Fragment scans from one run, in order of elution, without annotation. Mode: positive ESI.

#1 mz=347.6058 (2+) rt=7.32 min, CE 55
178.078 64; 179.086 100;
180.089 12; 272.092 15;
304.873 4; 315.116 4

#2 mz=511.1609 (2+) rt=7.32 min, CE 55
178.078 36; 179.086 100;
180.089 16; 272.092 5

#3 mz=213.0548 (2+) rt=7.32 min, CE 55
56.966 29; 70.066 10;
84.081 38; 84.960 12;
85.040 93; 100.076 10;
113.035 28; 127.087 12;
141.070 13; 166.098 19;
169.097 11; 176.005 10;
178.021 11; 178.078 81;
179.086 100; 180.089 21;
206.820 10; 213.055 16

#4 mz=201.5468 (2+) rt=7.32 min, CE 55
70.066 100; 84.082 19;
86.097 20; 99.056 18;
100.059 16; 113.072 14;
113.964 18; 114.055 10;
131.975 15; 138.034 15;
155.900 19; 156.081 14;
160.055 66; 178.066 44;
178.078 16; 179.086 30;
184.076 28; 184.117 28

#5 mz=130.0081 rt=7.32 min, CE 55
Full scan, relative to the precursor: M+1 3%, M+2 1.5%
60.987 6; 78.998 24;
88.113 6; 97.008 100;
120.024 27

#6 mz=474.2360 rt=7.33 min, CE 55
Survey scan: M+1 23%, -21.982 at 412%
58.066 4; 60.925 4;
70.066 6; 178.078 75;
179.086 100; 180.089 25;
252.168 18; 304.862 6;
304.883 11; 357.916 5;
376.358 5

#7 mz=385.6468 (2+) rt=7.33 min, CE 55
84.082 7; 146.071 8;
178.078 44; 179.086 100;
180.089 13; 203.031 5;
256.097 9; 257.081 5;
274.108 6; 282.076 6;
300.087 6

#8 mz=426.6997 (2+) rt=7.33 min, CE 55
70.066 12; 84.081 8;
130.050 4; 178.078 45;
179.086 100; 180.089 17;
266.118 5; 380.332 15

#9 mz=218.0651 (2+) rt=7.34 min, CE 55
56.966 9; 138.995 5;
158.049 4; 160.029 6;
170.013 6; 178.078 75;
179.086 100; 180.089 19;
183.045 6; 185.060 6;
187.076 11; 203.143 8;
203.315 7; 231.066 4;
304.877 6

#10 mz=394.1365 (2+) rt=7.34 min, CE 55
178.078 47; 179.086 100;
180.089 12; 203.223 6;
239.070 6; 241.054 5;
257.081 9; 273.043 4;
282.076 10; 300.087 13

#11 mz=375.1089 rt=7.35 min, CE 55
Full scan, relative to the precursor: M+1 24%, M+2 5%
178.078 79; 179.086 100;
180.089 9

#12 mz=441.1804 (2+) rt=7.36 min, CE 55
84.081 12; 178.078 52;
179.086 100; 180.089 15;
239.071 6; 256.097 14;
257.081 10; 274.108 5;
282.076 12; 300.087 10

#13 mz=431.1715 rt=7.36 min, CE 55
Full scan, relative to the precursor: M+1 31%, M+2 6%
110.072 7; 178.078 60;
179.086 100; 180.089 7

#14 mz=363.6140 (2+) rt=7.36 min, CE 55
165.070 5; 178.078 70;
179.086 100; 180.089 15;
202.622 7; 281.155 5;
304.869 5; 309.151 4;
392.188 7

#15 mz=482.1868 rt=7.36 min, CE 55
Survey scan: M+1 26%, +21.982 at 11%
84.081 6; 174.071 5;
178.078 42; 179.086 100;
180.089 12; 214.113 4;
240.092 7; 242.108 16;
243.092 7; 260.119 32;
261.103 4; 304.109 5

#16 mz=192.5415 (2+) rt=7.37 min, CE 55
56.966 61; 90.014 12;
97.008 17; 105.070 8;
107.960 57; 108.024 55;
120.024 18; 122.040 24;
131.040 7; 132.903 9;
133.065 13; 148.019 8;
150.008 10; 165.070 26;
166.029 12; 178.078 77;
179.086 100; 180.089 16

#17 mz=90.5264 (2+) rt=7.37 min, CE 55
56.966 61; 66.723 13;
67.511 24; 68.578 14;
68.599 14; 68.953 81;
71.313 15; 72.938 18;
76.516 23; 81.085 15;
87.005 27; 88.356 16;
94.562 14; 102.236 13;
110.390 13; 113.964 100;
115.965 20; 131.974 27

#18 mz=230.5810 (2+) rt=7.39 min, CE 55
86.097 5; 178.078 88;
179.086 100; 180.089 11;
215.034 9; 233.045 5;
252.066 8; 254.082 8;
256.097 33; 270.076 4;
272.093 5; 274.108 18;
279.113 6

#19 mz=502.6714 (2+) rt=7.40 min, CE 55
178.078 49; 179.086 100;
180.089 13; 272.092 6;
392.188 5; 426.148 5

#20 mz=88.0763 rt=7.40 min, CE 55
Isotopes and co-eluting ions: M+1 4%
50.913 1; 58.000 1;
70.066 1; 72.045 1;
88.076 100

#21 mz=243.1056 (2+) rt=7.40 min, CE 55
55.055 6; 56.050 11;
56.966 6; 69.071 5;
70.066 8; 81.070 5;
84.960 6; 95.086 6;
178.078 63; 179.086 100;
180.089 8; 203.995 8;
224.238 5; 238.104 9;
240.120 10; 256.114 8;
258.130 20

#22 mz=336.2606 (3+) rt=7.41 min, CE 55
81.071 11; 84.081 6;
98.061 5; 102.092 21;
123.117 12; 145.050 10;
178.078 36; 179.086 100;
202.107 8; 205.076 18;
209.133 5; 233.071 12;
251.082 59; 252.085 5;
279.077 5; 283.263 11

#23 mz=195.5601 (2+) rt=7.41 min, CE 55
56.966 11; 97.992 14;
109.959 13; 116.002 28;
134.013 35; 145.029 23;
150.976 5; 157.029 5;
163.039 8; 165.070 7;
166.971 10; 167.086 45;
168.089 8; 177.070 11;
178.078 64; 179.086 100;
180.089 14; 205.076 5

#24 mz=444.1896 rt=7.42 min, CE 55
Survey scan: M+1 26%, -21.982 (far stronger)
70.066 4; 84.081 6;
91.058 5; 178.078 77;
179.086 100; 180.089 13

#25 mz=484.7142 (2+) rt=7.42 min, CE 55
70.066 18; 84.081 5;
178.078 48; 179.086 100;
180.089 22; 181.092 6;
262.113 6

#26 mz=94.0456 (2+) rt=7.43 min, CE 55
67.055 13; 71.030 9;
80.932 15; 81.996 10;
91.002 64; 91.055 8;
92.000 14; 98.943 7;
100.007 8; 102.510 25;
121.958 53; 123.955 17;
130.958 62; 132.955 19;
148.969 100; 150.966 39;
162.984 6; 171.985 22

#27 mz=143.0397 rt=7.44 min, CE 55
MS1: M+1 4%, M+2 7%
60.987 8; 78.998 33;
84.960 22; 97.008 75;
102.014 12; 102.971 9;
118.066 8; 120.024 75;
136.055 10; 138.034 100

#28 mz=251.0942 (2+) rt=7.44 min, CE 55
178.078 75; 179.086 100;
180.089 15; 215.034 9;
254.081 8; 256.097 41;
272.092 5; 274.108 22

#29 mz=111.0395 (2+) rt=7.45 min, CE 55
55.055 27; 63.218 25;
68.378 24; 68.953 94;
68.998 27; 69.071 31;
70.943 72; 78.995 42;
84.082 28; 86.993 24;
88.953 29; 96.531 100;
100.025 34; 105.004 82;
105.536 44; 106.005 28;
108.039 25; 207.524 31

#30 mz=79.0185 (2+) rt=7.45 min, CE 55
53.039 6; 56.966 70;
60.045 7; 60.987 11;
63.243 7; 67.511 12;
68.375 5; 71.218 6;
72.938 8; 74.021 6;
76.516 24; 80.650 6;
85.521 11; 90.948 5;
95.050 18; 97.008 100;
113.964 7; 120.024 14

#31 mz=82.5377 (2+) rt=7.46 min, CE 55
55.055 6; 56.966 100;
58.506 10; 62.025 4;
67.511 23; 71.030 52;
76.516 11; 80.035 16;
80.932 4; 82.538 16;
88.024 5; 100.025 20;
121.958 8; 130.958 5;
148.969 7

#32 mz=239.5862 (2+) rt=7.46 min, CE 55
56.966 5; 84.960 7;
178.078 74; 179.086 100;
180.089 15; 185.060 4;
203.980 10; 215.034 7;
233.045 5; 254.081 5;
256.097 22; 272.092 5;
274.107 11; 304.871 7

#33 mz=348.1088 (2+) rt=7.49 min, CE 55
70.066 6; 88.076 9;
102.092 7; 178.078 69;
179.086 100; 180.089 12;
272.092 12; 285.298 20

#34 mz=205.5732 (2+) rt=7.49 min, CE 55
56.966 40; 84.960 6;
88.022 7; 120.081 15;
121.029 11; 139.087 8;
146.060 9; 149.023 75;
150.027 7; 160.028 9;
178.078 71; 179.086 100;
180.089 29; 188.071 8;
189.055 15; 202.106 13;
202.118 30; 304.874 28

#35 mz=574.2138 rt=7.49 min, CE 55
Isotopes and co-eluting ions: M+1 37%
84.081 5; 107.050 4;
178.078 59; 179.086 100;
180.090 8; 202.040 5;
228.093 11; 246.104 8;
289.112 4; 304.882 7;
316.123 5; 323.119 14;
334.134 22; 353.129 4

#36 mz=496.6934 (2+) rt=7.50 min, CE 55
178.078 50; 179.086 100;
180.089 12

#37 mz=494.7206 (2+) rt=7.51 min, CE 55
84.081 6; 178.078 43;
179.086 100; 180.089 14;
203.026 7

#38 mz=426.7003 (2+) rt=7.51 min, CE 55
70.066 9; 84.081 8;
90.056 5; 98.061 5;
115.087 5; 176.013 4;
178.078 34; 179.086 100;
180.089 17; 380.332 18;
381.336 5

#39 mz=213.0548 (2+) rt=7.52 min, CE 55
56.966 44; 70.066 9;
72.082 9; 84.081 14;
84.960 15; 85.040 31;
88.077 9; 113.035 9;
141.070 21; 169.065 16;
178.021 14; 178.078 71;
179.086 100; 180.089 18;
189.055 29; 196.032 16;
207.573 10; 213.056 10

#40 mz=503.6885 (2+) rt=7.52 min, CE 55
70.066 7; 178.078 43;
179.086 100; 180.089 14

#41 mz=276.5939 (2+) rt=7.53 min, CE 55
168.992 4; 178.078 85;
179.086 100; 180.089 14;
187.003 8; 198.019 5;
224.071 5; 241.074 7;
242.081 30; 260.092 10;
265.098 5; 330.112 10;
348.123 19; 349.127 4

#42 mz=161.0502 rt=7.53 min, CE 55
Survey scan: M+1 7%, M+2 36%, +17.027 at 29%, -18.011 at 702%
97.008 11; 120.024 11;
136.055 8; 138.034 100;
161.050 15

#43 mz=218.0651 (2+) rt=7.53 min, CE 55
56.966 11; 138.995 5;
143.049 4; 171.045 5;
178.078 71; 179.086 100;
180.089 24; 187.076 7;
188.071 14; 189.055 22;
203.143 6; 203.649 6;
206.082 4; 207.066 8

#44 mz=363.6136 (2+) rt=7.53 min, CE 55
84.081 6; 178.078 63;
179.086 100; 180.089 17;
203.856 4; 203.867 10;
304.864 5; 304.885 5;
374.178 5; 392.186 5

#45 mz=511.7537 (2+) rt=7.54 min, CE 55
84.082 7; 93.071 7;
95.086 11; 98.976 8;
107.086 11; 143.002 9;
161.012 9; 170.997 10;
177.007 10; 178.078 36;
179.086 100; 180.089 22;
185.012 9; 189.007 9;
219.018 20; 237.028 18;
261.029 18; 279.039 20

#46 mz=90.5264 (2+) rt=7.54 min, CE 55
53.197 11; 56.666 13;
56.966 29; 63.392 11;
63.431 11; 65.039 19;
65.902 13; 68.953 100;
72.938 20; 74.459 10;
74.528 13; 77.664 11;
85.521 12; 87.005 21;
96.532 10; 99.949 11;
113.964 75; 131.975 17

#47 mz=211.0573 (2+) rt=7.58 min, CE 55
56.966 26; 70.066 14;
86.097 12; 98.061 10;
130.018 4; 131.997 5;
150.008 23; 165.070 6;
168.018 11; 169.077 4;
178.078 63; 179.086 100;
180.089 19; 193.065 5

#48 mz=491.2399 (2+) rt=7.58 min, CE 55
70.066 14; 85.029 6;
95.086 7; 98.976 9;
107.086 7; 143.002 7;
161.012 9; 170.997 10;
177.007 7; 178.078 39;
179.086 100; 180.089 13;
189.007 8; 204.024 7;
219.018 14; 237.028 10;
261.029 9; 279.039 14

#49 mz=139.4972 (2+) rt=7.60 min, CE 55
63.329 18; 65.751 24;
68.998 25; 69.034 65;
69.070 18; 70.942 18;
71.228 18; 83.050 28;
94.321 18; 97.065 21;
98.898 26; 111.092 21;
116.972 41; 174.985 100;
175.807 18; 182.892 19;
202.896 74; 202.908 48

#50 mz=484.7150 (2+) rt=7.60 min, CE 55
70.066 21; 84.081 6;
178.078 56; 179.086 100;
180.089 20; 211.014 6

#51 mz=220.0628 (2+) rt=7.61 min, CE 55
60.945 5; 63.310 6;
84.960 6; 91.055 6;
93.070 7; 105.070 6;
119.086 6; 120.081 7;
121.101 8; 133.101 6;
156.975 10; 174.985 100;
178.078 12; 179.086 13;
180.089 5; 198.001 25;
203.143 32; 204.147 9

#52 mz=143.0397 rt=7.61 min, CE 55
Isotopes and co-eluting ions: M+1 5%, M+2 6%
60.987 15; 78.998 21;
80.050 5; 84.960 31;
96.976 5; 97.008 64;
118.129 5; 120.024 69;
136.055 9; 138.034 100;
143.040 7

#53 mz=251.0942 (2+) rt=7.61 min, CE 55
70.066 11; 125.071 9;
178.078 62; 178.971 6;
179.086 100; 180.089 13;
193.065 5; 215.034 6;
233.044 4; 254.081 8;
256.097 34; 274.108 15;
279.113 6

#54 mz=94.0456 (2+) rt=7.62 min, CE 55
67.055 16; 71.030 16;
80.035 8; 80.932 11;
81.997 9; 91.002 58;
92.000 15; 102.510 15;
103.508 8; 104.908 8;
121.958 55; 123.955 13;
130.958 48; 132.955 16;
148.969 100; 150.966 36;
171.985 26; 173.982 10

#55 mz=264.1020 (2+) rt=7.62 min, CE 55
120.081 26; 178.078 60;
179.086 100; 180.089 12;
192.003 5; 202.461 12;
219.174 14; 241.050 9;
280.097 6; 282.113 25;
300.123 12; 304.877 8

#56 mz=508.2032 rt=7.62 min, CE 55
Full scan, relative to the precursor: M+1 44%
70.066 5; 84.081 8;
178.078 51; 179.086 100;
180.089 10; 250.113 5;
266.108 4; 268.124 12;
269.108 5; 286.134 10;
287.119 6; 312.113 5

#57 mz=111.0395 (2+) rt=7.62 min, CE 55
55.055 24; 63.312 18;
63.364 18; 65.818 18;
68.528 22; 68.953 78;
70.943 49; 71.299 18;
71.312 18; 71.354 22;
86.993 35; 96.531 23;
100.025 19; 105.004 52;
105.536 48; 106.005 20;
187.667 18; 203.157 100

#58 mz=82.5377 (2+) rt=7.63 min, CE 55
55.055 11; 56.966 100;
58.505 9; 67.511 20;
71.030 52; 71.530 7;
72.029 6; 76.516 8;
79.019 6; 80.035 20;
82.538 17; 88.024 4;
100.025 22; 118.035 6;
148.969 5

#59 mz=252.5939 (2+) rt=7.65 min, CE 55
70.066 100; 84.081 12;
98.061 14; 100.076 5;
125.071 74; 127.087 15;
154.074 10; 178.078 31;
179.086 44; 180.089 10;
181.134 5; 193.065 18;
209.129 7; 282.112 5

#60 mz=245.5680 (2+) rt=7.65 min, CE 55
56.966 20; 69.071 6;
70.066 39; 84.081 8;
98.061 27; 120.081 70;
154.074 33; 171.044 6;
172.112 4; 178.078 86;
179.086 100; 180.089 18;
201.091 13; 203.071 6;
205.339 11; 218.096 9;
268.061 5; 304.870 7

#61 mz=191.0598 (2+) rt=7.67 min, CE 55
56.966 43; 105.963 53;
119.049 17; 144.081 5;
150.008 33; 152.965 12;
164.966 4; 168.018 11;
170.976 9; 173.023 6;
178.078 90; 179.086 100;
180.089 17; 208.955 19;
231.971 4; 304.874 12

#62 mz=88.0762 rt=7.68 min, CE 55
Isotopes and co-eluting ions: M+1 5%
52.968 1; 56.050 1;
69.071 1; 88.076 100

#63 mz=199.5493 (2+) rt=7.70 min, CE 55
56.966 36; 74.097 17;
78.998 8; 84.081 8;
97.008 33; 99.056 18;
106.992 29; 125.003 64;
130.008 7; 150.008 32;
168.018 14; 176.014 14;
178.078 57; 179.086 100;
180.089 15; 183.113 17;
195.037 9; 304.866 15

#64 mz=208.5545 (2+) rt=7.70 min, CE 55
56.966 4; 70.066 29;
84.081 17; 112.076 8;
123.974 5; 125.071 100;
153.071 9; 154.074 21;
174.985 38; 178.078 12;
179.086 25; 180.081 4;
181.065 30; 181.134 15;
184.969 36; 198.001 5

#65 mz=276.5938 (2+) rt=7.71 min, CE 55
93.070 6; 95.086 6;
178.078 84; 179.086 100;
180.089 14; 187.003 6;
198.019 4; 241.054 5;
241.074 4; 242.081 24;
260.092 10; 273.043 7;
330.113 9; 348.124 18

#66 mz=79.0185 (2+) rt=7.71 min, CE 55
56.966 69; 58.287 8;
65.749 8; 67.511 10;
68.403 10; 71.260 8;
72.938 11; 76.516 31;
79.022 9; 85.521 9;
88.024 10; 95.050 21;
97.008 100; 113.964 13;
120.024 16; 130.863 7;
139.774 8; 147.243 7

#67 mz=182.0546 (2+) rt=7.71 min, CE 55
56.966 8; 97.992 27;
100.007 4; 116.002 19;
118.018 32; 134.013 5;
136.028 12; 152.062 13;
153.070 35; 154.073 8;
154.908 5; 159.044 4;
178.078 56; 179.086 100;
180.085 9; 180.089 11

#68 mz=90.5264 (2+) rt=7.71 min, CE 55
56.966 73; 65.039 14;
65.974 12; 67.511 18;
68.436 10; 68.564 11;
68.953 82; 72.938 22;
76.516 11; 79.019 11;
87.005 33; 88.005 11;
88.024 13; 105.537 12;
108.959 11; 113.964 100;
115.965 13; 131.975 29

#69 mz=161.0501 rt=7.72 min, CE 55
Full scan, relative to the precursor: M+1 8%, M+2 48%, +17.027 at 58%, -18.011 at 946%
56.966 5; 97.008 8;
97.992 8; 116.002 7;
118.018 5; 120.024 9;
136.055 5; 138.034 100;
161.050 15

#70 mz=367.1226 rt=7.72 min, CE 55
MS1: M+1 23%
56.966 5; 123.024 9;
143.997 6; 162.008 12;
166.029 7; 178.078 38;
179.086 100; 180.089 7;
241.054 6; 273.044 5

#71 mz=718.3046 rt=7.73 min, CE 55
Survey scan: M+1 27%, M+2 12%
72.082 4; 101.017 30;
155.118 6; 178.078 52;
179.086 100; 180.089 6;
186.070 11

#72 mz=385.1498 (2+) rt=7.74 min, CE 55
138.034 11; 178.078 50;
179.086 100; 180.045 7;
180.089 17; 207.056 9;
265.086 4; 282.113 16;
283.097 7; 300.123 9;
308.092 9; 326.102 11

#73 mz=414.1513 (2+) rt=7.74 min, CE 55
84.081 8; 118.008 4;
178.078 47; 179.086 100;
180.089 25; 265.086 5;
283.097 10; 308.092 14;
326.103 14

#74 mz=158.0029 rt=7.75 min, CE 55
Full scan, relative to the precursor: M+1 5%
78.998 36; 97.008 100;
106.992 40; 120.024 10;
125.003 56; 130.008 5;
148.019 5

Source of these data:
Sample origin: Bacteroides fragilis
Mass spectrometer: Thermo Q-Exactive HF
Method: Fmoc-derivatization-LC-HRMS
Strain: ATCC 25285
Material: microbial cells
Time: 24 h
Treatment: 13C-labelled inulin tracer
Sample: sample source: Bacteroides fragilis cells
Dataset: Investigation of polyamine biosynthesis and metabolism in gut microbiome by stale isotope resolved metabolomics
